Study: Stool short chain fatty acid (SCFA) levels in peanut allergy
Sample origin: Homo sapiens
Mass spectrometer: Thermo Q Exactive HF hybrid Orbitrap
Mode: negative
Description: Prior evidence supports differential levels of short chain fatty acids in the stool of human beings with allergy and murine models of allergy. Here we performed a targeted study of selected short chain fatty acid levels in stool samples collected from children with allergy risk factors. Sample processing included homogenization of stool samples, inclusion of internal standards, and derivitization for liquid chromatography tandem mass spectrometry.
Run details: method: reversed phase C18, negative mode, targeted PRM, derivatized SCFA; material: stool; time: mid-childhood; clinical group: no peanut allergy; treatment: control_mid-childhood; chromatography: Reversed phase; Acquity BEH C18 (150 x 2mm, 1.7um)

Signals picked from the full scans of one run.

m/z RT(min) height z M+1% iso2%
424.8185 5.96 5.7e3 - - -
160.9141 5.97 6.8e3 - - -
358.8612 5.97 6.8e3 - - -
181.9312 5.97 6.2e3 - - -
445.0537 5.97 8.3e3 - - -
239.0924 5.97 6.5e3 - - -
242.8745 5.97 6.4e3 - - -
455.0826 5.98 2.0e4 - - -
180.9229 5.98 1.7e4 - - -
439.9780 5.98 7.7e3 - - -
439.0569 5.98 7.1e3 - - -
202.9179 5.98 5.0e3 - - -
200.9971 5.98 1.8e4 - - -
437.9802 5.98 1.5e4 - - -
399.0480 5.98 1.1e4 - - -
439.0665 5.98 1.1e4 - - -
187.8730 5.98 1.0e4 - - -
224.9127 5.98 1.0e4 - - -
291.0738 5.98 8.6e3 - - -
337.0793 5.98 6.3e3 - - -
256.9207 5.98 5.7e3 - - -
339.0737 5.98 5.7e3 - - -
322.8933 5.98 5.1e3 - - -
189.1318 5.99 2.3e4 - - -
477.0644 5.99 1.7e4 - - -
250.0469 5.99 1.2e4 - - -
342.0866 5.99 8.6e3 - - -
471.0474 5.99 8.0e3 - - -
221.1042 5.99 8.0e3 - - -
416.2421 5.99 7.4e3 - - -
168.8355 5.99 6.7e3 - - -
318.8751 5.99 6.6e3 - - -
263.8895 5.99 6.4e3 - - -
267.9239 5.99 6.2e3 - - -
383.8517 5.99 5.6e3 - - -
168.9195 5.99 5.4e3 - - -
324.8589 5.99 5.3e3 - - -
405.0885 5.99 1.2e4 - - -
180.9296 5.99 8.5e3 - - -
168.9479 5.99 8.2e3 - - -
390.9018 5.99 7.1e3 - - -
194.9365 5.99 5.3e3 - - -
391.8971 5.99 5.2e3 - - -
200.9190 6.00 7.4e3 - - -
194.9881 6.00 5.5e3 - - -
306.9376 6.00 5.4e3 - - -
227.0535 6.00 6.4e3 - - -
236.9362 6.00 6.1e3 - - -
239.1287 6.00 6.1e3 - - -
293.1258 6.00 5.9e3 - - -
345.9019 6.01 6.1e3 - - -
202.9605 6.01 5.8e3 - - -
174.9142 6.02 1.5e4 - - -
235.8615 6.02 9.7e3 - - -
417.9254 6.02 6.2e3 - - -
166.9071 6.02 5.7e3 - - -
172.9290 6.02 5.7e3 - - -
269.9063 6.03 5.3e3 - - -
190.0140 6.03 7.6e3 - - -
308.0892 6.03 6.8e3 - - -
352.8729 6.03 6.4e3 - - -
373.9055 6.03 5.8e3 - - -
244.8880 6.04 8.5e3 - - -
180.8124 6.04 6.4e3 - - -
242.8750 6.04 5.3e3 - - -
160.9140 6.04 7.9e3 - - -
411.8552 6.04 6.6e3 - - -
284.8864 6.04 5.3e3 - - -
321.1016 6.05 1.3e4 - - -
468.8971 6.05 6.0e3 - - -
319.8888 6.05 5.7e3 - - -
174.9964 6.05 1.6e4 - - -
231.8631 6.05 5.1e3 - - -
265.1308 6.05 8.0e3 - - -
265.9278 6.05 7.3e3 - - -
324.8590 6.05 5.4e3 - - -
362.9028 6.06 9.5e3 - - -
180.9294 6.06 8.2e3 - - -
168.9480 6.06 6.2e3 - - -
216.0128 6.06 5.9e3 - - -
189.1318 6.07 9.9e3 - - -
284.0890 6.07 7.9e3 - - -
171.8312 6.07 7.7e3 - - -
283.9471 6.07 6.5e3 - - -
387.8760 6.07 5.0e3 - - -
295.9542 6.07 5.9e3 - - -
237.9244 6.07 5.2e3 - - -
189.8701 6.08 7.5e3 - - -
161.8932 6.08 5.5e3 - - -
164.0345 6.08 5.3e3 - - -
469.9134 6.08 5.9e3 - - -
174.9141 6.08 1.6e4 - - -
257.8192 6.08 1.4e4 - - -
235.8613 6.08 1.0e4 - - -
267.8870 6.08 8.1e3 - - -
463.8964 6.08 5.7e3 - - -
207.8773 6.08 5.7e3 - - -
384.8942 6.08 5.3e3 - - -
268.9209 6.08 5.2e3 - - -
166.9259 6.09 1.2e4 - - -
244.9853 6.09 6.7e3 - - -
201.1127 6.09 6.7e3 - - -
390.8747 6.09 5.8e3 - - -
306.9378 6.09 5.3e3 - - -
250.9157 6.09 6.5e3 - - -
240.9941 6.10 1.3e4 - - -
261.8925 6.10 7.3e3 - - -
153.9324 6.10 6.3e3 - - -
172.8672 6.10 5.8e3 - - -
239.0924 6.10 5.5e3 - - -
219.9309 6.10 5.5e3 - - -
155.0705 6.10 5.3e3 - - -
235.9894 6.11 9.2e3 - - -
204.9663 6.11 8.4e3 - - -
242.8752 6.11 5.7e3 - - -
334.0660 6.11 1.8e4 - - -
295.9054 6.11 5.7e3 - - -
350.8587 6.11 5.2e3 - - -
207.9843 6.11 5.2e3 - - -
296.9481 6.12 6.0e3 - - -
207.0507 6.12 5.6e3 - - -
301.9413 6.12 5.1e3 - - -
153.9959 6.13 8.2e3 - - -
384.8630 6.13 5.6e3 - - -
375.8440 6.13 5.5e3 - - -
468.8971 6.13 5.2e3 - - -
174.9976 6.14 1.3e4 - - -
180.9290 6.14 8.5e3 - - -
235.9920 6.14 8.4e3 - - -
226.9003 6.14 6.2e3 - - -
290.8736 6.14 9.6e3 - - -
171.8311 6.14 6.5e3 - - -
312.9355 6.14 5.5e3 - - -
314.8741 6.15 5.8e3 - - -
384.8848 6.16 6.8e3 - - -
231.0873 6.16 6.7e3 - - -
296.0890 6.16 6.1e3 - - -
360.8581 6.16 5.2e3 - - -
252.0989 6.16 5.1e3 - - -
255.9219 6.17 1.4e4 - - -
191.9310 6.17 7.2e3 - - -
168.9478 6.17 6.9e3 - - -
236.9363 6.17 6.4e3 - - -
352.8730 6.17 6.1e3 - - -
164.8947 6.17 6.0e3 - - -
244.8975 6.17 5.5e3 - - -
385.9393 6.17 5.2e3 - - -
191.1444 6.17 6.8e3 - - -
358.8613 6.17 5.8e3 - - -
375.8441 6.17 5.4e3 - - -
171.8313 6.18 7.1e3 - - -
230.8997 6.18 1.4e4 - - -
255.8221 6.18 1.2e4 - - -
427.8586 6.18 1.2e4 - - -
323.9006 6.18 8.5e3 - - -
160.9144 6.19 8.4e3 - - -
345.8644 6.19 6.6e3 - - -
272.8900 6.19 5.9e3 - - -
295.8818 6.19 7.9e3 - - -
387.8759 6.19 7.4e3 - - -
373.9055 6.19 6.4e3 - - -
242.8749 6.19 5.8e3 - - -
219.8451 6.19 5.2e3 - - -
301.9346 6.20 5.7e3 - - -
168.9231 6.20 5.3e3 - - -
344.1102 6.20 1.4e4 - - -
162.8382 6.20 1.2e4 - - -
406.0920 6.20 6.3e3 - - -
259.1189 6.20 5.4e3 - - -
241.1022 6.20 1.0e4 - - -
207.9841 6.20 5.5e3 - - -
235.9905 6.21 9.8e3 - - -
423.0080 6.21 7.1e3 - - -
273.0982 6.21 5.9e3 - - -
224.0675 6.21 5.5e3 - - -
160.9140 6.21 7.8e3 - - -
283.9471 6.21 6.1e3 - - -
314.9242 6.21 5.3e3 - - -
174.9963 6.22 1.5e4 - - -
239.0535 6.22 1.2e4 - - -
263.1501 6.22 1.0e4 - - -
180.8121 6.22 7.0e3 - - -
184.8891 6.22 6.5e3 - - -
263.8895 6.22 5.9e3 - - -
156.0658 6.22 5.2e3 - - -
197.0812 6.22 5.1e3 - - -
180.9292 6.23 9.3e3 - - -
168.9481 6.23 7.3e3 - - -
463.8964 6.23 5.2e3 - - -
333.0843 6.24 8.7e3 - - -
186.1129 6.24 6.2e3 - - -
168.9195 6.24 5.6e3 - - -
172.9818 6.24 5.2e3 - - -
171.8313 6.24 9.2e3 - - -
299.1138 6.24 5.5e3 - - -
165.9298 6.24 5.5e3 - - -
204.9563 6.24 5.3e3 - - -
239.1287 6.25 6.1e3 - - -
207.8772 6.25 5.2e3 - - -
154.9227 6.25 1.1e4 - - -
261.1345 6.25 9.3e3 - - -
343.8938 6.25 7.2e3 - - -
291.8747 6.25 6.1e3 - - -
433.8371 6.25 5.1e3 - - -
231.8631 6.25 5.1e3 - - -
235.8612 6.26 1.0e4 - - -
387.8760 6.26 6.4e3 - - -
197.8074 6.26 6.2e3 - - -
355.9568 6.26 2.1e4 - - -
174.9140 6.26 1.5e4 - - -
320.0638 6.26 1.4e4 - - -
200.1287 6.26 7.5e3 - - -
196.8942 6.26 7.1e3 - - -
468.8971 6.26 5.8e3 - - -
325.0558 6.26 5.7e3 - - -
273.9235 6.27 6.6e3 - - -
158.8922 6.27 6.0e3 - - -
189.0763 6.27 6.0e3 - - -
231.1237 6.27 5.4e3 - - -
242.8750 6.27 5.4e3 - - -
204.8924 6.27 5.3e3 - - -
164.0345 6.27 5.0e3 - - -
318.8750 6.27 6.5e3 - - -
179.9020 6.27 6.3e3 - - -
219.9309 6.27 5.4e3 - - -
225.0016 6.27 5.4e3 - - -
182.8960 6.27 1.0e4 - - -
191.9305 6.27 6.5e3 - - -
159.8859 6.27 5.2e3 - - -
190.0140 6.28 7.6e3 - - -
375.8439 6.28 6.0e3 - - -
288.9148 6.28 5.6e3 - - -
463.8963 6.28 5.5e3 - - -
291.1101 6.28 8.3e3 - - -
286.9123 6.28 5.3e3 - - -
171.9404 6.28 5.0e3 - - -
267.8481 6.29 1.2e4 - - -
160.9145 6.29 7.8e3 - - -
191.1072 6.29 5.2e3 - - -
268.9208 6.30 5.2e3 - - -
202.9179 6.30 6.3e3 - - -
160.9144 6.31 7.1e3 - - -
320.1181 6.32 1.3e4 - - -
168.9476 6.32 7.1e3 - - -
206.0567 6.32 6.7e3 - - -
266.9102 6.32 6.6e3 - - -
243.0873 6.32 6.2e3 - - -
312.9355 6.32 5.4e3 - - -
241.1081 6.32 5.2e3 - - -
360.8581 6.32 5.1e3 - - -
347.1371 6.32 2.4e4 - - -
323.0999 6.32 5.5e3 - - -
296.0888 6.32 5.5e3 - - -
237.9560 6.33 5.4e3 - - -
161.8932 6.33 5.2e3 - - -
381.0324 6.33 5.2e3 - - -
424.8186 6.33 5.2e3 - - -
181.9313 6.33 5.1e3 - - -
197.9226 6.33 2.0e4 - - -
344.1101 6.33 1.9e4 - - -
374.1473 6.33 1.0e4 - - -
242.8746 6.33 5.2e3 - - -
174.9964 6.34 1.5e4 - - -
235.9904 6.34 9.9e3 - - -
350.0745 6.34 6.6e3 - - -
172.8295 6.35 5.9e3 - - -
168.9231 6.35 5.3e3 - - -
171.8312 6.35 7.6e3 - - -
201.1127 6.35 7.5e3 - - -
227.0534 6.35 5.3e3 - - -
279.1100 6.36 1.1e4 - - -
259.9095 6.36 5.5e3 - - -
250.0469 6.36 9.2e3 - - -
362.1839 6.36 8.6e3 - - -
196.8846 6.36 5.9e3 - - -
180.9294 6.37 8.4e3 - - -
219.8623 6.37 7.0e3 - - -
237.9243 6.37 5.2e3 - - -
155.1432 6.37 5.2e3 - - -
168.9481 6.37 7.8e3 - - -
216.8984 6.37 7.7e3 - - -
345.8644 6.37 6.2e3 - - -
165.8936 6.37 6.0e3 - - -
314.8740 6.37 5.6e3 - - -
172.9818 6.37 5.5e3 - - -
236.9121 6.37 5.1e3 - - -
174.9141 6.38 1.5e4 - - -
235.8614 6.38 9.9e3 - - -
249.9049 6.38 9.1e3 - - -
391.8972 6.38 6.0e3 - - -
225.0016 6.38 5.3e3 - - -
239.0924 6.38 5.2e3 - - -
190.0140 6.39 9.1e3 - - -
191.9295 6.39 6.1e3 - - -
224.0674 6.39 6.1e3 - - -
424.8186 6.39 5.6e3 - - -
171.0192 6.40 8.5e3 - - -
241.1081 6.40 6.9e3 - - -
239.1287 6.40 6.0e3 - - -
187.0606 6.40 5.8e3 - - -
207.0118 6.40 5.1e3 - - -
299.1138 6.40 7.1e3 - - -
185.9155 6.40 6.0e3 - - -
172.8295 6.40 5.4e3 - - -
295.9054 6.41 5.2e3 - - -
171.8308 6.41 7.2e3 - - -
179.9020 6.41 6.2e3 - - -
159.8859 6.41 5.3e3 - - -
301.9345 6.41 5.3e3 - - -
160.9144 6.42 8.5e3 - - -
384.8939 6.42 6.8e3 - - -
196.8941 6.42 5.0e3 - - -
339.0736 6.42 8.2e3 - - -
468.8972 6.42 7.2e3 - - -
291.8747 6.42 6.1e3 - - -
156.0657 6.43 6.9e3 - - -
171.8312 6.43 8.0e3 - - -
266.9102 6.43 6.3e3 - - -
358.8611 6.43 5.6e3 - - -
174.9141 6.44 1.5e4 - - -
235.8615 6.44 1.0e4 - - -
180.9119 6.44 8.4e3 - - -
180.9294 6.44 7.9e3 - - -
174.0846 6.44 5.8e3 - - -
204.8924 6.44 5.7e3 - - -
199.0020 6.44 5.4e3 - - -
314.9242 6.44 5.7e3 - - -
285.0804 6.45 2.6e4 - - -
168.9481 6.45 7.4e3 - - -
191.1444 6.45 7.3e3 - - -
181.9312 6.45 6.0e3 - - -
411.8551 6.45 5.5e3 - - -
266.9946 6.45 5.3e3 - - -
204.9562 6.45 5.2e3 - - -
160.9139 6.45 7.0e3 - - -
417.9254 6.45 6.6e3 - - -
442.1293 6.46 6.6e3 - - -
388.8744 6.46 5.4e3 - - -
292.0578 6.46 2.5e4 - - -
242.8749 6.46 5.5e3 - - -
186.1129 6.46 5.2e3 - - -
231.1236 6.47 7.2e3 - - -
217.1078 6.47 6.1e3 - - -
192.0660 6.47 5.8e3 - - -
463.8962 6.47 5.6e3 - - -
180.9292 6.48 9.1e3 - - -
398.8868 6.48 5.8e3 - - -
169.0862 6.48 5.6e3 - - -
207.9843 6.48 5.0e3 - - -
207.0507 6.48 5.5e3 - - -
220.0724 6.49 8.9e3 - - -
325.1156 6.49 7.9e3 - - -
190.0140 6.49 7.7e3 - - -
361.0924 6.49 6.9e3 - - -
283.9470 6.49 6.2e3 - - -
327.0584 6.50 2.6e4 - - -
167.8359 6.50 2.2e4 - - -
362.9513 6.50 1.6e4 - - -
332.0503 6.50 1.1e4 - - -
202.9605 6.50 6.0e3 - - -
244.8975 6.50 5.3e3 - - -
468.8972 6.50 5.3e3 - - -
365.8893 6.50 7.5e3 - - -
269.0854 6.50 5.5e3 - - -
213.0376 6.50 5.1e3 - - -
360.9536 6.51 2.2e4 - - -
236.9362 6.51 6.2e3 - - -
314.8740 6.51 6.1e3 - - -
300.0394 6.51 5.4e3 - - -
288.9148 6.51 5.1e3 - - -
303.1099 6.51 7.2e3 - - -
191.9305 6.52 6.2e3 - - -
312.9355 6.52 5.3e3 - - -
369.8612 6.53 7.8e3 - - -
164.8947 6.53 7.6e3 - - -
488.8289 6.53 5.5e3 - - -
263.8895 6.53 5.4e3 - - -
433.8370 6.53 5.2e3 - - -
252.0989 6.54 9.9e3 - - -
196.8941 6.54 6.0e3 - - -
226.9003 6.54 5.3e3 - - -
174.9141 6.55 1.5e4 - - -
235.8614 6.55 9.9e3 - - -
385.9392 6.55 6.4e3 - - -
291.8652 6.55 6.3e3 - - -
169.8328 6.55 2.0e4 - - -
291.1100 6.55 1.4e4 - - -
334.0813 6.55 9.4e3 - - -
344.1100 6.55 8.3e3 - - -
207.8773 6.55 5.2e3 - - -
206.0567 6.56 2.2e4 - - -
298.1045 6.56 2.0e4 - - -
242.8750 6.56 6.0e3 - - -
174.0846 6.56 5.9e3 - - -
171.8311 6.56 6.7e3 - - -
345.8644 6.56 6.0e3 - - -
361.1006 6.56 5.5e3 - - -
168.9479 6.57 8.5e3 - - -
379.9222 6.57 7.3e3 - - -
160.9141 6.57 7.9e3 - - -
